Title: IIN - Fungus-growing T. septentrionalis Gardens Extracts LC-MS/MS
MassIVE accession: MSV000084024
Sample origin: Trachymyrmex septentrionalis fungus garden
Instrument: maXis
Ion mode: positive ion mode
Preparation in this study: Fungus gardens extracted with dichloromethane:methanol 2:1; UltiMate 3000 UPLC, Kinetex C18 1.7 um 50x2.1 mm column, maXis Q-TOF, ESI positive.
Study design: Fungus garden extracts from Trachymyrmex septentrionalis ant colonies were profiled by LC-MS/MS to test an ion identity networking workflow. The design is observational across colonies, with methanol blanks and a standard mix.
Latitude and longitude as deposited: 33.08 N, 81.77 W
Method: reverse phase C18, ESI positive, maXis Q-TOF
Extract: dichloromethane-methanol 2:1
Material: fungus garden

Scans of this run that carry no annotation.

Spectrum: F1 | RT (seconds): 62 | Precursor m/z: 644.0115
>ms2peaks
173.0993 78; 291.9351 120; 312.1214 80; 352.9389 62;
360.8118 125; 364.7999 73; 394.7795 85; 426.7999 55;
451.4450 64; 483.8531 76; 514.4435 88; 538.7379 54;
562.0074 71; 582.0352 101; 599.8922 65; 601.9426 60;
602.0179 185; 603.0242 87; 604.0378 69; 622.0289 61;
637.9899 68; 644.0068 999

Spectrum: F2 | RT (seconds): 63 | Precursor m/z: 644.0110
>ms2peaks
166.1390 84; 287.9380 114; 290.1558 72; 364.9883 164;
371.9931 110; 394.9828 62; 400.9860 45; 453.9070 70;
473.0294 105; 484.9985 91; 517.9905 48; 540.0020 113;
545.0116 77; 562.0167 65; 582.0006 77; 599.9572 48;
602.0358 380; 603.0253 52; 619.9698 92; 637.9708 81;
639.9733 209; 644.0154 999

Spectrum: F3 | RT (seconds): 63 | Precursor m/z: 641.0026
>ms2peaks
263.0281 228; 309.9811 212; 436.0981 77; 443.1491 156;
449.0538 151; 517.9904 140; 538.0162 156; 602.0239 999;
603.0196 386; 605.0324 162; 605.1023 110; 609.6626 253;
614.3706 61; 624.9996 129; 630.9990 131; 640.9979 753

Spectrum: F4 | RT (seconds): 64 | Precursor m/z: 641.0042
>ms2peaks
247.8940 149; 451.1299 224; 468.7617 101; 478.9968 149;
531.8790 205; 537.9904 144; 540.0092 170; 568.9437 232;
569.9704 112; 582.0098 139; 586.9520 136; 597.9794 88;
602.0207 999; 602.7809 69; 603.0295 501; 619.9603 232;
622.0320 112; 637.9761 115; 641.0090 362

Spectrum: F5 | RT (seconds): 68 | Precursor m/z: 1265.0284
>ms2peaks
184.2345 195; 605.0882 172; 612.8639 201; 643.9490 112;
644.0104 999; 644.0942 125; 644.9590 95; 644.9910 147;
645.0811 93; 646.0179 58; 1005.9180 81; 1030.5087 110;
1068.6671 54; 1092.3669 52; 1126.4203 56; 1128.2678 85

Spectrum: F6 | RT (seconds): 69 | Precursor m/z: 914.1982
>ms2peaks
216.9188 178; 292.1588 209; 293.1689 999; 293.2336 126;
294.1646 119; 294.1863 126; 295.1778 172; 307.0445 96;
326.9604 82; 524.0344 77; 597.6788 119; 599.8528 165;
602.0305 113; 603.1435 103; 623.0365 128; 643.9619 90;
644.0106 224; 652.8201 98; 660.9597 67; 725.8152 77;
798.7949 67; 802.1076 136

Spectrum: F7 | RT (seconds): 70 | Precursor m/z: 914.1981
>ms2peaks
291.1494 191; 293.1677 999; 294.1760 189; 295.1090 41;
449.0013 45; 452.1711 45; 644.0090 112; 644.9992 79;
654.7875 48; 754.6172 43; 884.2670 46

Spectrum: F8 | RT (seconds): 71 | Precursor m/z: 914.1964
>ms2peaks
221.0744 86; 254.9853 63; 291.1549 138; 293.1722 999;
294.1726 342; 438.7654 50; 489.0018 53; 527.9041 42;
606.8383 58; 616.6392 57; 624.0307 50; 644.0093 307;
676.6119 52; 690.7780 60; 721.9931 52; 776.7378 72

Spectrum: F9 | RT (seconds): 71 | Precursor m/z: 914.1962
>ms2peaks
291.1591 125; 293.1707 999; 294.1828 174; 296.1752 81;
313.1412 126; 392.8960 67; 491.0188 88; 508.9689 83;
570.5373 97; 576.7252 67; 588.8328 52; 644.0073 360;
645.0192 87; 659.9863 64; 689.9385 53; 705.9466 62;
717.7439 63; 750.8719 90; 759.9808 74; 772.9317 69;
813.9745 60; 843.8240 61

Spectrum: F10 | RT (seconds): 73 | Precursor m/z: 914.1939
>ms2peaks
227.0386 54; 266.9672 59; 268.9068 48; 291.0807 42;
291.1614 95; 292.1561 59; 293.1721 999; 294.1775 207;
295.1896 40; 398.2548 48; 484.0272 46; 637.8696 50;
643.9493 49; 644.0023 114; 644.3669 41

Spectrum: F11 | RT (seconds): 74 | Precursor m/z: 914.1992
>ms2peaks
224.9684 63; 231.8921 73; 252.9573 72; 291.1523 52;
292.1327 99; 293.1345 93; 293.1714 999; 294.1718 133;
354.8025 61; 484.8397 55; 501.9692 77; 503.7946 64;
556.8013 53; 635.2277 54; 644.0294 133; 646.0367 89;
679.9933 51; 681.0559 52; 728.9772 65; 759.9684 62;
780.7636 73; 855.3973 57

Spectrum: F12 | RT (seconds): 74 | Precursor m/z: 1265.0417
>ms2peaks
583.9788 97; 585.8201 69; 590.5490 75; 644.0106 999;
645.0128 140; 773.6277 96; 792.7899 43; 975.8430 60;
1072.3732 111; 1108.1350 63; 1115.2411 90; 1133.2977 77

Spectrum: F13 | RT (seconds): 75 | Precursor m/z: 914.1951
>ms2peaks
250.3015 99; 291.1562 276; 293.1368 85; 293.1720 999;
294.1775 107; 295.1468 105; 425.1994 72; 438.1992 78;
521.9336 49; 527.8173 107; 537.8478 100; 585.4251 131;
623.0258 125; 625.9412 100; 644.0091 125; 646.0055 46;
699.8583 121; 730.6273 96; 746.7601 55; 830.2558 66;
833.0226 78; 903.1063 99

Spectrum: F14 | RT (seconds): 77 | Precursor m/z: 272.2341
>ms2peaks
100.1103 999; 130.0897 136; 142.0926 84; 156.9016 91;
164.1374 114; 199.1783 76; 209.1633 332; 219.0157 82;
227.1747 269; 229.1914 86

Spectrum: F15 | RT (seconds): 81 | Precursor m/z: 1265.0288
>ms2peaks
418.9232 77; 471.0341 49; 566.7506 50; 622.0764 49;
635.0085 47; 640.8220 46; 643.8199 69; 644.0077 999;
644.9581 103; 645.0069 132; 862.8787 75; 900.9916 84;
910.7900 105; 987.7349 43; 1012.2502 42; 1032.3181 51;
1113.3162 53; 1136.2749 53; 1153.7677 41; 1173.6211 59;
1214.2438 71

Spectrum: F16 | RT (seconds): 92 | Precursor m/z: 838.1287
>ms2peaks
144.0828 61; 217.0980 304; 218.0962 86; 219.0684 140;
415.9615 77; 446.1716 137; 542.8308 90; 573.9995 54;
614.1768 51; 622.0322 999; 623.0271 185; 644.0057 320;
677.6277 57; 677.9905 47; 697.9603 106; 710.0171 55;
797.9167 51; 827.1297 80

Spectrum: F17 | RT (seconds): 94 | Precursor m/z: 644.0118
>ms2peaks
183.9821 139; 274.9278 110; 291.9235 82; 308.9847 157;
415.9730 93; 432.0281 83; 450.8141 92; 455.9873 152;
457.0079 88; 457.1798 103; 463.9039 121; 489.8783 92;
499.0586 89; 540.0062 199; 562.0117 121; 582.0154 164;
583.0085 149; 602.0166 738; 619.9642 164; 622.0189 106;
639.9633 140; 644.0072 999

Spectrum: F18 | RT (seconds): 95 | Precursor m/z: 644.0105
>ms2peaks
166.9584 80; 247.9880 107; 298.9834 127; 331.0703 105;
333.9746 73; 336.9487 78; 352.9726 76; 398.7422 73;
420.8060 71; 421.1280 51; 455.9926 108; 459.9688 74;
463.9296 77; 540.0065 62; 542.0010 56; 562.0161 61;
582.2236 66; 597.9583 61; 602.0258 258; 603.0100 135;
641.9579 63; 644.0097 999

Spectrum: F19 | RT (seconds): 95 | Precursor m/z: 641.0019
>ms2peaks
133.0557 160; 177.0616 68; 191.0396 153; 369.0335 186;
449.2963 122; 477.9726 162; 490.7705 132; 538.0114 120;
540.0032 432; 541.0110 219; 559.9664 132; 562.0051 127;
574.7761 205; 582.0046 120; 583.0165 108; 593.2667 195;
602.0253 999; 603.0244 277; 604.0222 207; 607.4867 118;
640.9996 291

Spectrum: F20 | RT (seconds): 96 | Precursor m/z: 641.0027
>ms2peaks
198.1526 222; 269.9075 134; 289.9932 180; 372.7730 141;
449.8561 86; 478.0145 151; 480.9270 189; 517.9855 101;
518.9176 155; 521.9858 153; 537.1088 157; 537.9885 90;
538.0153 120; 539.9661 67; 540.0222 130; 542.0089 120;
547.7954 94; 602.0245 999; 603.0427 115; 609.5563 76;
637.9875 153

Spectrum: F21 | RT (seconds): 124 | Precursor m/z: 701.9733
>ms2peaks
248.8145 106; 310.8296 89; 371.1281 106; 401.0056 73;
434.8795 166; 460.9807 133; 483.7651 133; 518.0043 143;
541.9883 106; 582.1316 199; 601.8566 93; 602.0341 112;
602.3530 77; 644.0097 999; 645.0115 150; 658.0012 108;
697.0005 50; 699.9324 129

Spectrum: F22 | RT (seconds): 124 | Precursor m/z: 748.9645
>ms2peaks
129.0546 143; 310.9518 137; 339.1001 79; 413.2670 85;
453.8393 97; 453.9868 107; 489.4690 82; 530.7252 89;
548.0846 83; 602.0392 204; 603.0314 88; 608.8931 114;
614.7691 89; 657.9693 120; 695.9489 165; 696.9556 94;
705.9745 999; 706.9677 152; 716.0009 120; 724.0284 131;
729.9187 104; 737.0020 97

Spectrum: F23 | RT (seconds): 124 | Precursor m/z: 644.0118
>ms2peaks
204.9738 132; 393.9579 107; 395.9651 118; 435.9991 142;
468.8130 85; 477.9957 93; 510.0623 101; 518.0045 78;
539.9654 101; 562.0288 221; 583.0277 109; 590.4138 95;
601.9283 155; 602.0255 520; 603.0274 215; 607.2285 116;
619.9550 194; 626.2077 136; 637.9793 105; 638.9824 83;
639.9716 178; 644.0055 999

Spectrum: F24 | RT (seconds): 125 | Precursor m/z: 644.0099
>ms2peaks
191.9515 58; 289.9191 74; 376.9900 88; 412.8619 59;
416.9589 58; 436.0429 60; 471.9554 64; 517.9971 63;
539.0080 55; 545.9152 72; 550.4980 61; 579.9804 52;
599.9454 57; 602.0188 134; 603.0349 144; 604.0411 71;
607.2158 57; 619.9728 60; 622.0117 55; 637.9850 85;
639.9637 101; 644.0112 999

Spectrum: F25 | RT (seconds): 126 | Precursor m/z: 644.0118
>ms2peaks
108.0461 233; 142.9792 119; 162.9186 179; 250.9383 105;
266.0819 105; 270.9796 110; 289.9491 99; 311.0009 116;
435.9720 94; 442.2005 155; 455.9850 114; 473.0390 175;
517.9983 273; 540.0151 103; 548.9950 107; 566.0295 99;
602.0237 999; 603.0482 150; 618.9709 110; 620.9718 96;
626.2108 123; 644.0112 654

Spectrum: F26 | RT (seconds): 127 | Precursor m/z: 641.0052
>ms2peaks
166.0480 121; 272.9130 60; 320.9864 113; 372.9536 60;
392.8867 125; 393.1224 54; 396.9713 56; 421.1384 76;
455.9889 116; 459.9727 59; 543.0135 48; 568.2884 94;
583.0165 67; 602.0160 999; 602.1006 44; 603.0270 339;
604.0247 51; 621.6082 92; 631.0048 87; 637.9878 61;
641.0009 372

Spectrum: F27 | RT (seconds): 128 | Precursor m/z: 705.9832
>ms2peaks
276.1358 111; 403.1039 79; 411.0948 80; 431.9121 97;
448.0489 88; 449.9222 77; 456.0670 156; 464.7691 88;
470.8699 109; 486.1822 128; 570.0176 181; 574.1717 99;
582.0044 220; 600.9381 87; 601.8007 80; 602.0297 486;
621.9844 83; 622.0471 131; 644.0060 301; 645.0219 293;
659.9851 79; 705.9796 999

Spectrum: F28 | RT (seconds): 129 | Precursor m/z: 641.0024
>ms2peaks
309.9301 69; 338.9364 55; 477.9955 64; 540.0178 111;
543.0094 61; 555.4243 92; 562.0555 44; 578.9156 52;
581.9789 58; 583.0133 95; 601.9481 114; 602.0227 999;
603.0295 126; 605.0430 42; 641.0104 440

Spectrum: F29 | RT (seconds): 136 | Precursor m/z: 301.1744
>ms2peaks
98.0943 299; 102.0430 85; 103.0530 59; 131.0848 136;
158.1159 999; 159.1242 85; 173.1293 70; 186.8768 54;
201.1663 70; 214.0386 77; 216.9145 73; 224.9530 85;
233.0471 94; 241.1583 68

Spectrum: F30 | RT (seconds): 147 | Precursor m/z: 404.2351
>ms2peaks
119.9559 199; 143.0415 102; 158.1150 999; 197.0587 95;
210.9192 70; 211.1329 52; 233.1456 62; 257.1826 105;
259.1129 114; 261.0443 58; 276.0142 132; 285.0777 53;
302.0997 63; 324.2245 89

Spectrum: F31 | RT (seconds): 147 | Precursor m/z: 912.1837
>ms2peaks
164.9353 183; 261.9323 121; 274.0733 203; 289.1635 144;
291.1571 601; 291.1950 180; 293.1685 999; 294.1732 213;
309.0501 113; 460.1432 205; 466.0708 191; 493.4527 152;
600.7086 109; 643.9699 144; 644.0150 556; 685.5471 109;
726.0788 123; 764.0667 160; 772.9197 119; 822.9512 115;
865.5547 105; 895.7070 168

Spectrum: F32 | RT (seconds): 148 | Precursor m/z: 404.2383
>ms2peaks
112.0717 117; 144.1009 147; 158.1184 999; 160.9271 44;
166.0847 90; 170.0813 84; 171.0787 112; 174.1136 98;
175.1041 90; 211.1027 85; 230.9190 79; 255.1342 95;
282.9065 108; 295.1875 72; 314.1572 77; 324.0563 98;
325.1830 92; 345.1485 63; 350.9082 49; 357.1598 76

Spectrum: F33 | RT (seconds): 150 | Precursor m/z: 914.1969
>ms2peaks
274.0622 108; 291.1546 999; 291.2005 116; 292.1266 111;
292.1585 134; 293.1696 704; 294.1706 168; 295.1856 107;
381.1096 115; 453.8129 111; 493.5181 103; 544.8366 90;
590.0978 130; 622.0447 99; 635.4872 119; 644.0096 712;
644.8107 90; 645.0091 163; 646.0065 92; 663.0988 95;
666.9446 105; 699.9431 124

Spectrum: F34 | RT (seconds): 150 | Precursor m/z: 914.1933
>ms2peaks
216.9489 56; 249.9314 74; 291.1564 827; 292.1597 207;
293.1695 999; 294.1742 299; 360.9082 57; 408.9828 86;
488.7279 63; 609.9560 46; 622.1873 54; 635.1677 41;
644.0095 754; 645.0209 93; 645.7579 42; 685.1402 48;
829.0987 46

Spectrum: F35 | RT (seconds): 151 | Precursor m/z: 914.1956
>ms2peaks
291.1565 299; 292.1630 83; 293.1740 999; 294.1719 106;
489.4799 54; 644.0083 488; 645.0258 42

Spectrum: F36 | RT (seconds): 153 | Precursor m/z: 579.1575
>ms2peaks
174.0757 82; 200.9797 43; 271.1228 105; 275.0887 63;
288.0173 98; 289.1019 102; 292.9354 105; 301.0721 999;
302.0635 54; 302.0879 70; 303.0639 82; 352.0378 80;
381.8994 95; 399.0513 105; 436.1262 154; 452.9266 81;
463.2305 77; 547.1581 82; 577.2500 59

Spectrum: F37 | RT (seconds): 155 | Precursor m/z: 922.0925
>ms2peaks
218.0303 41; 229.0641 47; 237.0702 81; 290.0517 78;
290.8906 49; 300.9158 41; 301.0706 999; 302.0748 270;
303.0773 135; 323.0537 49; 323.0878 52; 373.0011 45;
428.8773 53; 504.2881 44; 522.5652 50; 569.0397 49;
590.1139 58; 644.0433 55; 689.0505 54; 718.2639 44;
759.0255 47; 840.1226 81

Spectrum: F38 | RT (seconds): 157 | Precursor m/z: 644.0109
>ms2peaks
209.9548 118; 332.0495 143; 360.8464 137; 360.9822 105;
373.8910 105; 388.0511 101; 396.1477 115; 436.9650 125;
455.9924 133; 457.9782 211; 496.9771 152; 501.9781 118;
518.0099 122; 562.0059 208; 582.0263 283; 582.0623 203;
602.0173 999; 603.0166 424; 604.0577 145; 604.1238 98;
622.0422 138; 629.0821 122

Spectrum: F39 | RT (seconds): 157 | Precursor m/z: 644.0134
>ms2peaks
136.9166 164; 219.0079 135; 254.9170 127; 270.8722 165;
289.9694 169; 355.1299 154; 396.0496 152; 455.9963 165;
500.0053 162; 501.9735 162; 504.2136 169; 517.9756 164;
523.9543 139; 532.0737 137; 540.0102 150; 572.9874 129;
602.0167 999; 602.1233 165; 603.0292 260; 617.9485 218;
639.9985 204; 644.0152 737

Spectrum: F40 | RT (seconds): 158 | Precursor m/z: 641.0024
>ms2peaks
304.3162 69; 320.9911 104; 329.0056 190; 329.1145 67;
375.0327 127; 393.0246 91; 396.1410 132; 441.1546 88;
442.0206 85; 450.1499 135; 456.0028 111; 477.9908 63;
538.0094 174; 581.9975 215; 584.0067 133; 601.9323 179;
602.0245 999; 602.0978 72; 602.1830 130; 603.0136 326;
623.0447 74; 641.0068 306

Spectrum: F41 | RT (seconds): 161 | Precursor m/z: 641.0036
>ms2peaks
204.0797 110; 267.9670 119; 279.0982 97; 311.9560 77;
325.0188 106; 373.1206 106; 403.0653 83; 413.9731 107;
448.4536 85; 450.0961 87; 451.0041 86; 457.9724 101;
540.0155 95; 540.9742 69; 575.9526 80; 580.1325 97;
582.0063 78; 602.0253 999; 603.0173 83; 604.0350 77;
639.2994 87; 641.0032 114

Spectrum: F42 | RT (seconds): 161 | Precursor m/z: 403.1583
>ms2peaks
110.0838 110; 144.1055 69; 150.0658 83; 157.0209 64;
157.0657 93; 158.1130 218; 166.0485 67; 177.0943 56;
213.0823 83; 216.1242 75; 217.1124 92; 220.0952 999;
220.1395 101; 224.0558 167; 237.1208 80; 248.0879 73;
254.9155 74; 259.1240 103; 289.1084 49; 319.3720 68;
327.1167 73; 373.9650 121

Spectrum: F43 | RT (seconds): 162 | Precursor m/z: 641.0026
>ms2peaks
199.0717 67; 259.1344 102; 272.0868 93; 309.9861 104;
370.9936 77; 376.9509 71; 391.0439 72; 431.1774 62;
438.9655 81; 451.6514 76; 517.9946 72; 562.0367 79;
562.1502 82; 580.1707 92; 581.9911 62; 591.9502 66;
602.0244 999; 603.0366 134; 622.0123 62; 638.1689 72;
639.0977 63; 641.0001 209

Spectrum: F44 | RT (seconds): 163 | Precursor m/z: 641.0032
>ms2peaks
213.1254 85; 235.0543 91; 269.9492 89; 287.0818 97;
300.9794 106; 347.1296 89; 388.1638 122; 415.2469 122;
418.0246 101; 419.7170 94; 455.1750 91; 455.9809 90;
501.1180 89; 501.7831 101; 519.0075 106; 547.2604 120;
549.6795 95; 580.1024 99; 602.0222 999; 603.0179 167;
608.7199 117; 640.9995 117

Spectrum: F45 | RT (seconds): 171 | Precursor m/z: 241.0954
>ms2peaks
154.0643 153; 167.9826 92; 168.0723 153; 169.0768 210;
181.0706 122; 182.0544 115; 182.0816 491; 183.0820 75;
209.0670 39; 214.0736 95; 226.0882 34; 228.1061 87;
241.0940 999

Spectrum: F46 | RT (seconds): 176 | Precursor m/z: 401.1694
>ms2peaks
115.9577 154; 117.9921 95; 131.0820 75; 132.0771 95;
133.0830 75; 143.1171 126; 158.1154 999; 159.1190 179;
175.9784 90; 186.9595 101; 192.0981 635; 192.1446 73;
193.0912 98; 198.9940 76; 213.0473 115; 215.1499 72;
244.1081 92; 266.0921 84; 271.9290 120; 311.1791 96;
315.8205 72; 355.1190 83

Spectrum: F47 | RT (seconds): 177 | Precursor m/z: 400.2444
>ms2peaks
105.0699 177; 115.9601 307; 116.0650 249; 133.9708 102;
152.1021 147; 158.1152 999; 172.0736 112; 174.0914 194;
183.9498 147; 192.0779 192; 192.1005 372; 196.1278 99;
204.8871 115; 225.0665 102; 229.1498 119; 269.1493 102;
311.0776 192; 316.9458 143; 348.6935 123; 353.9458 106;
375.9629 95; 389.0545 149

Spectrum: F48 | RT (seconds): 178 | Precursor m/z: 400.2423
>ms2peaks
99.9932 85; 113.9680 107; 115.9406 72; 115.9577 72;
116.0684 96; 135.0794 53; 140.0670 87; 158.1168 999;
164.0334 85; 182.0256 55; 185.0073 54; 192.0999 136;
208.0940 77; 215.1202 96; 216.1398 68; 245.9395 54;
250.0648 63; 251.0037 62; 268.9907 70; 285.9569 88;
304.9495 56; 329.9677 56

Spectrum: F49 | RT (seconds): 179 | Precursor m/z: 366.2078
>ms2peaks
109.1071 63; 136.0732 58; 144.0985 190; 148.0732 231;
149.0754 90; 166.0606 257; 192.1051 63; 208.0227 54;
208.0961 999; 209.0922 66; 210.1004 80; 213.1240 71;
214.1344 64; 233.1418 89; 244.9516 69; 249.1376 52;
261.1323 140; 279.1376 73; 288.1944 60; 309.1108 55;
309.1584 186; 323.2214 69

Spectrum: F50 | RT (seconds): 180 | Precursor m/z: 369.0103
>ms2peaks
111.1150 47; 135.0636 44; 136.0715 49; 148.0724 227;
208.0944 999; 209.0980 273; 209.1375 42; 210.1023 43;
251.1488 43; 262.1328 41; 310.1530 60; 321.2050 43

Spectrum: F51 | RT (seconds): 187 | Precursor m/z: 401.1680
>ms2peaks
107.0488 94; 120.0770 73; 121.0649 226; 128.0509 111;
135.0681 99; 144.1035 163; 148.0751 171; 149.0737 84;
154.0851 71; 157.9644 80; 178.0883 76; 208.0957 999;
211.1069 82; 227.9480 83; 239.0363 68; 246.0565 71;
269.9834 73; 281.1041 76; 295.1954 68; 295.9761 72;
359.8201 69; 389.6957 84

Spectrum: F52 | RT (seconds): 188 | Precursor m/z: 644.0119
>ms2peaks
111.0725 100; 186.0332 106; 186.0648 85; 186.9545 82;
211.0837 114; 224.0994 145; 290.0031 85; 316.1023 111;
397.1773 85; 455.9991 84; 519.9927 99; 562.0079 98;
599.9486 101; 602.0253 999; 603.0297 295; 604.0266 121;
617.9968 99; 619.9780 92; 630.9993 87; 641.0336 104;
642.2098 81; 644.0115 427

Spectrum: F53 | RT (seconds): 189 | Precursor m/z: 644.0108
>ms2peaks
144.1026 109; 166.9521 103; 248.9158 142; 269.9785 122;
273.1411 121; 329.9967 117; 344.1389 134; 477.9922 160;
508.1580 178; 518.0145 96; 529.2410 122; 562.0058 131;
581.1201 109; 582.0314 225; 596.2468 103; 602.0254 686;
603.0327 296; 604.0266 127; 617.9519 93; 640.9774 142;
641.5089 175; 644.0110 999

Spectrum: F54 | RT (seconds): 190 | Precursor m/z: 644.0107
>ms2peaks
171.0945 152; 175.0627 97; 205.0195 116; 290.0207 101;
300.9839 234; 343.1119 139; 385.9844 109; 436.0432 106;
460.9295 92; 483.0321 94; 494.2621 104; 538.0072 113;
543.0585 133; 582.0052 118; 602.0363 999; 604.0288 103;
617.9660 98; 622.0406 112; 639.8679 101; 639.9803 160;
641.0002 209; 644.0063 525

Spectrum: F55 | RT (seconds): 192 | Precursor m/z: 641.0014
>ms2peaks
156.1049 78; 184.9631 55; 309.1740 92; 379.9621 65;
385.9390 68; 439.2084 51; 475.9792 61; 497.1436 63;
518.0068 73; 538.1937 46; 540.0036 111; 546.2176 64;
555.0989 54; 582.0247 150; 595.9557 48; 601.2875 89;
602.0183 999; 602.0904 85; 603.0217 187; 608.2254 51;
639.2889 48; 641.0038 222

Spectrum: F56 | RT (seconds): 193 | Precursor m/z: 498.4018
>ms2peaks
95.0520 124; 100.1088 258; 116.0632 133; 134.0658 149;
152.1038 106; 182.1574 189; 209.1663 494; 210.1451 417;
210.1705 135; 226.1970 129; 253.1577 106; 318.9973 119;
326.2180 109; 326.2834 333; 326.3343 125; 370.1108 116;
435.3312 632; 436.3359 230; 437.3410 100; 453.3439 999;
454.3471 586; 455.3506 144

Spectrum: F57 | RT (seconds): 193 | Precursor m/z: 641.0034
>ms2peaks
144.0774 79; 152.9910 82; 208.0897 76; 221.1088 77;
277.0341 87; 298.9884 121; 312.9227 75; 319.9848 87;
323.1714 102; 324.0278 87; 460.9310 74; 515.7841 100;
516.5186 84; 516.6879 77; 539.9867 75; 597.1410 74;
599.3275 131; 602.0220 999; 603.0474 100; 622.3437 108;
630.9985 99; 641.0042 130

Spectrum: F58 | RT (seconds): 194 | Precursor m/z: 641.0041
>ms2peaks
159.0697 70; 200.9883 63; 206.0454 76; 213.1147 74;
215.1412 75; 229.1421 61; 260.1301 63; 262.0109 95;
286.1693 61; 393.9623 67; 508.6829 80; 538.0079 132;
573.8658 72; 587.2236 70; 600.7952 85; 602.0219 999;
602.1547 62; 603.0485 65; 611.8538 65; 616.2134 62;
619.9545 64; 640.9966 314

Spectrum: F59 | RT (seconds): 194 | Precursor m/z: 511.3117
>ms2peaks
116.0677 181; 117.0738 114; 140.0723 83; 158.1183 999;
159.1208 162; 160.9265 116; 174.0527 87; 178.0359 79;
192.9117 92; 204.0968 115; 213.1239 651; 213.2067 71;
214.1334 170; 218.1895 90; 271.1805 86; 273.1418 79;
281.1190 115; 290.0588 77; 308.1167 74; 352.0200 91;
437.2706 80; 506.8838 94

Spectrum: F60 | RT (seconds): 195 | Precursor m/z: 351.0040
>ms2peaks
98.0928 125; 125.0886 108; 158.1120 999; 158.9259 83;
159.1193 299; 163.0900 80; 182.0857 77; 195.0664 101;
267.9495 72; 268.8609 90; 283.0869 86; 285.1192 77;
303.2102 108; 305.0120 145; 319.2298 82; 321.1252 96;
349.0991 89; 349.1693 66

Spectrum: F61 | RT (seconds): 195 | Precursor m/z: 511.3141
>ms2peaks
144.0803 110; 147.0439 258; 156.1071 107; 158.1187 674;
159.0939 115; 172.0339 98; 174.0774 112; 185.0945 108;
187.0722 123; 189.1044 112; 208.0978 105; 213.1214 999;
214.1045 90; 225.1522 83; 228.1031 81; 247.8804 91;
271.1936 153; 350.7753 97; 429.9889 85; 433.2063 92;
441.8438 101; 464.1373 85

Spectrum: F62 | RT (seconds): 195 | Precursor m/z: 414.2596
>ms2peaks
136.1061 57; 143.0240 65; 156.1001 75; 158.1166 999;
162.0791 69; 164.0825 98; 182.0740 65; 195.1459 121;
200.0850 93; 202.0779 99; 220.1154 80; 224.0521 51;
249.0962 62; 250.9250 63; 271.2081 49; 285.1768 73;
292.1332 74; 309.0820 62; 328.8195 55; 345.1226 104;
350.7677 76; 353.0237 56

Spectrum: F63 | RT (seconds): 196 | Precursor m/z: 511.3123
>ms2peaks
116.0689 143; 158.1168 598; 172.0336 125; 191.0238 96;
198.0577 122; 208.0992 104; 212.1030 91; 213.1240 999;
214.1232 299; 232.0964 118; 237.0986 96; 257.1736 148;
264.1385 71; 269.1244 163; 271.2280 82; 315.0266 97;
320.1782 81; 326.2213 116; 410.9507 96; 414.2795 72;
422.2173 71; 448.0234 91
